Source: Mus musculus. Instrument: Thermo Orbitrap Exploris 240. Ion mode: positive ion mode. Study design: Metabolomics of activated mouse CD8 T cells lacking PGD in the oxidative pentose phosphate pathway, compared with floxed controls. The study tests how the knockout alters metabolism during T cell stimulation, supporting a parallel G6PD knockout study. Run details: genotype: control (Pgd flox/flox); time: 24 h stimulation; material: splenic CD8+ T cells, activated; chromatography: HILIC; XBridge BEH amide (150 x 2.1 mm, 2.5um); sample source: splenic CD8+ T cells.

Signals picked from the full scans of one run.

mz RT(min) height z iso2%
255.111 3.32 1.1e5 - -
453.235 3.32 9.1e4 - -
140.120 3.32 8.8e4 - -
165.138 3.32 8.8e4 - -
169.170 3.32 8.7e4 - -
124.112 3.32 8.4e4 - -
203.175 3.32 8.0e4 - -
202.144 3.32 7.0e4 - -
253.095 3.32 6.5e4 - -
455.232 3.32 6.5e4 - -
196.180 3.32 6.4e4 - -
252.207 3.32 6.2e4 - -
208.180 3.32 6.2e4 - -
293.163 3.32 5.9e4 - -
536.266 3.32 5.8e4 - -
153.138 3.32 5.6e4 - -
171.185 3.32 5.6e4 - -
451.237 3.32 5.4e4 - -
460.311 3.32 5.2e4 - -
279.254 3.32 5.1e4 - -
193.169 3.32 5.1e4 - -
199.144 3.32 4.7e4 - -
168.138 3.32 4.7e4 - -
173.201 3.32 4.7e4 - -
257.107 3.32 4.4e4 - -
254.222 3.32 4.2e4 - -
198.160 3.32 4.0e4 - -
289.168 3.34 1.8e5 - -
534.269 3.34 5.4e4 - -
760.549 3.39 3.9e4 - -
497.184 3.45 5.1e4 - -
335.116 3.47 1.0e5 - -
127.099 3.47 8.7e4 - -
333.118 3.47 6.5e4 - -
171.049 3.55 1.5e5 - -
227.111 3.57 1.6e5 - -
229.109 3.57 1.6e5 - -
139.126 3.57 9.2e4 - -
379.065 3.57 4.7e4 - -
337.113 3.57 4.6e4 - -
173.047 3.59 1.5e5 - -
139.126 3.63 9.6e4 - -
377.045 3.65 1.2e5 1 -
338.163 3.67 5.5e4 - -
151.096 3.69 5.6e5 1 -
123.055 3.69 4.3e5 - -
196.126 3.69 3.0e5 1 -
367.180 3.69 2.7e5 1 -
176.074 3.69 1.9e5 - -
133.086 3.69 1.9e5 - -
157.084 3.69 1.6e5 - -
135.102 3.69 1.0e5 - -
372.293 3.69 1.0e5 1 -
331.108 3.69 9.9e4 - -
298.097 3.69 9.7e4 - -
152.128 3.69 8.9e4 - -
354.185 3.69 7.2e4 - -
191.081 3.69 6.9e4 - -
309.115 3.69 5.5e4 - -
308.185 3.69 4.7e4 - -
188.128 3.69 3.8e4 - -
256.175 3.71 4.8e5 1 -
240.152 3.71 2.9e5 1 -
768.554 3.71 1.7e5 1 -
200.231 3.71 1.3e5 1 -
766.539 3.71 1.1e5 - -
740.523 3.71 8.6e4 - -
435.444 3.71 7.7e4 1 27
792.554 3.71 6.0e4 - -
750.544 3.71 5.3e4 1 -
748.528 3.71 4.8e4 1 -
790.538 3.71 4.5e4 1 -
752.560 3.71 4.4e4 - -
383.219 3.71 4.2e4 - -
177.112 3.71 4.1e4 - -
725.531 3.71 3.9e4 - -
196.154 3.73 3.0e5 1 -
195.127 3.77 4.8e4 - -
139.119 3.79 1.3e5 - -
372.259 3.81 3.8e5 - -
268.212 3.81 1.8e5 - -
344.261 3.81 1.4e5 1 -
312.238 3.81 1.1e5 - -
165.138 3.81 8.5e4 - -
199.144 3.81 4.1e4 - -
144.138 3.83 5.5e5 1 -
223.192 3.83 5.5e5 1 -
251.223 3.83 5.4e5 1 -
125.107 3.83 5.2e5 - -
201.160 3.83 4.2e5 1 -
400.121 3.83 3.8e5 1 -
238.228 3.83 2.7e5 - -
160.133 3.83 2.4e5 - -
156.149 3.83 2.4e5 - -
373.262 3.83 2.0e5 1 72
299.138 3.83 2.0e5 - -
229.191 3.83 1.7e5 - -
187.180 3.83 1.6e5 - -
224.176 3.83 1.5e5 1 -
186.196 3.83 1.4e5 - -
228.207 3.83 1.4e5 - -
211.180 3.83 1.3e5 - -
226.191 3.83 1.1e5 - -
255.111 3.83 9.7e4 - -
140.120 3.83 9.5e4 - -
309.303 3.83 9.5e4 - -
169.170 3.83 9.0e4 - -
464.373 3.83 8.0e4 - -
285.122 3.83 7.9e4 - -
124.112 3.83 7.5e4 - -
253.096 3.83 7.5e4 - -
287.129 3.83 7.5e4 - -
252.207 3.83 6.9e4 - -
196.180 3.83 6.3e4 - -
171.185 3.83 6.1e4 - -
254.222 3.83 6.0e4 - -
266.093 3.83 5.9e4 - -
208.181 3.83 5.9e4 - -
193.170 3.83 5.8e4 - -
279.254 3.83 5.7e4 - -
339.160 3.83 5.7e4 - -
779.370 3.83 5.6e4 - -
153.138 3.83 5.5e4 - -
347.228 3.83 5.3e4 - -
257.107 3.83 5.1e4 - -
430.159 3.83 4.6e4 - -
377.257 3.83 4.4e4 - -
228.170 3.83 4.4e4 - -
211.193 3.83 4.2e4 - -
203.175 3.83 4.0e4 - -
428.153 3.83 3.8e4 - -
453.235 3.85 5.0e5 1 63
534.269 3.85 4.0e5 1 80
451.238 3.85 2.9e5 1 -
293.163 3.85 2.5e5 - -
532.272 3.85 1.9e5 - -
538.263 3.85 1.3e5 - -
145.170 3.85 9.9e4 - -
457.229 3.85 9.7e4 - -
511.193 3.85 7.2e4 - -
268.090 3.85 6.7e4 - -
513.190 3.85 5.7e4 - -
242.071 3.85 5.5e4 - -
317.200 3.85 5.3e4 - -
777.373 3.85 5.2e4 - -
319.197 3.85 4.9e4 - -
781.367 3.85 4.3e4 - -
127.099 3.87 3.3e5 - -
372.200 3.87 1.0e5 - -
122.093 3.87 9.3e4 - -
208.134 3.87 9.1e4 - -
129.096 3.87 7.5e4 - -
210.131 3.87 6.7e4 - -
370.203 3.87 6.7e4 - -
172.157 3.87 4.1e4 - -
374.197 3.87 4.0e4 - -
122.100 3.89 4.6e4 - -
260.082 3.91 2.2e5 - -
288.253 3.91 1.9e5 - -
186.008 3.91 1.1e5 - -
235.913 3.91 1.1e5 - -
122.099 3.91 1.1e5 - -
216.055 3.91 9.6e4 - -
262.080 3.91 9.4e4 - -
522.121 3.91 7.0e4 - -
526.431 3.91 6.7e4 - -
225.044 3.91 6.6e4 - -
313.145 3.91 6.5e4 - -
244.087 3.91 6.2e4 - -
570.458 3.91 5.9e4 - -
512.416 3.91 5.7e4 - -
218.054 3.91 5.0e4 - -
177.044 3.91 4.6e4 - -
422.384 3.91 4.1e4 - -
286.097 3.91 3.9e4 - -
658.510 3.91 3.9e4 - -
139.130 3.91 3.8e4 - -
123.092 3.93 7.0e5 - -
192.175 3.93 4.2e5 - -
577.164 3.93 2.6e5 - -
344.316 3.93 1.5e5 - -
233.914 3.93 1.2e5 - -
123.964 3.93 8.5e4 - -
482.405 3.93 6.6e4 - -
496.421 3.93 5.6e4 - -
540.447 3.93 5.5e4 - -
409.179 3.93 5.3e4 - -
468.389 3.93 4.8e4 - -
372.223 3.93 4.6e4 - -
188.006 3.93 4.5e4 - -
510.436 3.93 4.3e4 - -
408.368 3.93 4.1e4 - -
126.127 3.93 4.0e4 - -
393.159 3.95 6.5e5 - -
154.123 3.95 5.7e5 - -
532.106 3.95 5.3e5 1 -
291.116 3.95 4.3e5 - -
328.248 3.95 4.2e5 - -
459.090 3.95 2.7e5 - -
316.285 3.95 1.8e5 1 -
246.152 3.95 1.4e5 - -
406.295 3.95 1.1e5 - -
381.148 3.95 9.2e4 - -
402.321 3.95 6.7e4 - -
232.136 3.95 6.1e4 - -
367.132 3.96 5.6e5 - -
204.105 3.96 3.7e5 - -
358.295 3.96 3.6e5 - -
289.101 3.96 3.5e5 - -
400.215 3.96 3.4e5 - -
227.658 3.96 3.0e5 - -
272.186 3.96 3.0e5 - -
171.138 3.96 2.7e5 - -
700.573 3.96 2.6e5 - -
189.148 3.96 2.5e5 - -
360.311 3.96 2.3e5 - -
307.111 3.96 2.3e5 - -
255.159 3.96 2.2e5 - -
500.304 3.96 2.1e5 - -
216.159 3.96 1.9e5 - -
332.279 3.96 1.4e5 - -
198.076 3.96 1.4e5 - -
274.201 3.96 1.3e5 - -
214.144 3.96 1.2e5 - -
370.180 3.96 1.1e5 - -
210.058 3.96 1.0e5 - -
148.039 3.96 1.0e5 - -
212.128 3.96 9.4e4 - -
218.121 3.96 8.9e4 - -
356.279 3.96 8.4e4 - -
290.197 3.96 7.8e4 - -
304.175 3.96 6.5e4 - -
128.107 3.96 6.2e4 - -
172.097 3.96 5.8e4 - -
189.138 3.96 5.4e4 - -
368.183 3.98 5.6e5 - -
192.159 3.98 5.6e5 - -
140.107 3.98 4.3e5 - -
175.087 3.98 4.2e5 - -
776.560 3.98 4.1e5 1 -
884.617 3.98 4.1e5 1 -
272.113 3.98 3.7e5 - -
882.602 3.98 3.4e5 1 -
327.337 3.98 3.3e5 - -
774.544 3.98 3.0e5 1 -
778.575 3.98 2.9e5 1 -
910.633 3.98 2.7e5 1 -
171.113 3.98 2.5e5 - -
256.175 3.98 2.2e5 - -
338.163 3.98 2.0e5 - -
762.508 3.98 1.7e5 - -
912.648 3.98 1.7e5 1 -
669.205 3.98 1.7e5 - -
198.149 3.98 1.6e5 - -
172.133 3.98 1.6e5 - -
369.176 3.98 1.4e5 - -
739.511 3.98 1.3e5 - -
251.185 3.98 1.1e5 - -
738.543 3.98 1.1e5 - -
170.117 3.98 1.0e5 - -
722.511 3.98 9.2e4 - -
225.034 3.98 9.2e4 - -
702.543 3.98 9.2e4 - -
846.601 3.98 9.0e4 - -
880.586 3.98 8.9e4 - -
788.524 3.98 8.6e4 - -
184.133 3.98 8.2e4 - -
186.149 3.98 6.7e4 - -
762.546 3.98 5.7e4 - -
173.071 3.98 4.1e4 - -
796.622 4.00 6.8e5 1 12
189.058 4.00 6.4e5 - -
184.097 4.00 6.0e5 - -
822.602 4.00 5.4e5 1 -
742.540 4.00 5.3e5 1 -
766.574 4.00 5.2e5 1 -
804.555 4.00 4.3e5 1 -
830.570 4.00 4.2e5 1 -
856.586 4.00 4.0e5 1 -
778.540 4.00 3.9e5 1 -
824.617 4.00 3.5e5 1 23
820.622 4.00 3.5e5 1 -
820.586 4.00 3.5e5 1 -
818.607 4.00 3.4e5 1 -
716.524 4.00 3.1e5 1 -
155.154 4.00 2.6e5 - -
822.638 4.00 2.5e5 1 -
914.664 4.00 2.4e5 1 -
824.654 4.00 2.0e5 - -
790.574 4.00 1.8e5 - -
854.569 4.00 1.4e5 - -
690.507 4.00 1.4e5 - -
818.570 4.00 1.3e5 1 -
124.076 4.00 9.3e4 - -
850.634 4.00 9.1e4 - -
892.681 4.00 8.9e4 1 -
504.338 4.00 8.5e4 - -
302.165 4.00 7.7e4 - -
187.123 4.00 5.0e4 - -
798.602 4.01 5.7e5 1 -
713.068 4.01 3.6e5 - -
135.102 4.01 3.3e5 - -
299.149 4.01 3.0e5 - -
711.071 4.01 2.8e5 - -
715.065 4.01 2.8e5 - -
300.169 4.01 1.8e5 - -
165.076 4.01 1.5e5 - -
203.081 4.01 1.2e5 - -
204.113 4.01 1.2e5 - -
186.125 4.01 1.1e5 - -
316.175 4.01 8.0e4 - -
742.574 4.01 7.7e4 - -
172.109 4.01 7.3e4 - -
744.591 4.03 5.4e5 1 -
163.133 4.03 3.0e5 - -
344.207 4.03 1.5e5 - -
716.560 4.03 1.0e5 - -
272.138 4.03 9.6e4 - -
548.365 4.03 7.9e4 - -
168.123 4.03 7.7e4 - -
407.220 4.03 4.8e4 - -
718.575 4.04 5.4e5 1 -
728.523 4.04 2.0e5 1 -
146.060 4.04 1.2e5 - -
216.232 4.04 8.2e4 - -
190.148 4.04 7.1e4 - -
690.545 4.04 6.5e4 - -
183.140 4.04 4.2e4 - -
815.637 4.06 2.4e5 - -
297.102 4.06 1.3e5 - -
702.508 4.06 1.2e5 1 -
826.598 4.06 6.2e4 - -
154.086 4.06 5.9e4 - -
761.530 4.06 5.2e4 - -
193.143 4.06 4.6e4 - -
129.102 4.06 4.1e4 - -
842.664 4.06 3.9e4 - -
309.142 4.08 2.1e5 - -
692.559 4.08 2.0e5 1 -
818.639 4.08 1.2e5 1 -
191.164 4.08 6.5e4 - -
207.159 4.08 6.3e4 - -
802.633 4.08 6.2e4 - -
258.279 4.08 5.4e4 - -
304.176 4.08 4.4e4 - -
147.092 4.08 4.0e4 - -
201.235 4.09 7.8e4 - -
199.169 4.09 6.5e4 - -
447.176 4.09 6.2e4 - -
592.390 4.09 5.4e4 - -
158.154 4.09 4.6e4 - -
692.523 4.11 5.8e5 1 10
331.109 4.11 5.8e5 1 -
382.216 4.11 5.4e5 1 -
309.104 4.11 8.6e4 - -
706.571 4.11 6.7e4 1 -
676.493 4.11 6.2e4 - -
279.159 4.11 5.0e4 - -
309.156 4.11 5.0e4 - -
190.144 4.11 4.7e4 - -
761.625 4.11 4.5e4 - -
492.234 4.11 4.4e4 - -
617.247 4.13 4.9e5 - -
202.089 4.13 2.4e5 - -
408.231 4.13 2.2e5 1 -
159.047 4.13 2.0e5 - -
200.231 4.13 1.3e5 - -
536.165 4.13 7.9e4 - -
664.529 4.13 5.9e4 - -
308.186 4.13 5.8e4 - -
175.123 4.13 5.6e4 - -
398.211 4.13 5.4e4 - -
124.087 4.13 5.1e4 - -
887.564 4.13 4.4e4 - -
353.330 4.13 4.1e4 - -
930.607 4.14 2.0e5 1 -
810.530 4.14 1.3e5 1 -
227.661 4.14 1.2e5 - -
124.052 4.14 8.7e4 - -
798.565 4.14 8.3e4 1 -
624.236 4.14 4.9e4 - -
926.576 4.14 4.7e4 - -
440.221 4.14 4.3e4 - -
885.549 4.14 3.9e4 - -
838.560 4.16 4.0e5 1 -
876.560 4.16 2.9e5 1 22
840.576 4.16 1.7e5 1 19
131.118 4.16 1.5e5 - -
928.591 4.16 1.4e5 1 -
932.622 4.16 1.3e5 1 -
909.547 4.16 8.2e4 1 -
900.560 4.16 7.3e4 1 -
816.647 4.16 6.5e4 1 -
792.624 4.16 6.0e4 - -
907.531 4.16 5.7e4 1 -
791.628 4.16 5.3e4 - -
636.417 4.16 4.1e4 - -
239.128 4.16 3.9e4 - -
812.545 4.18 3.1e5 1 -
720.589 4.18 2.5e5 1 12
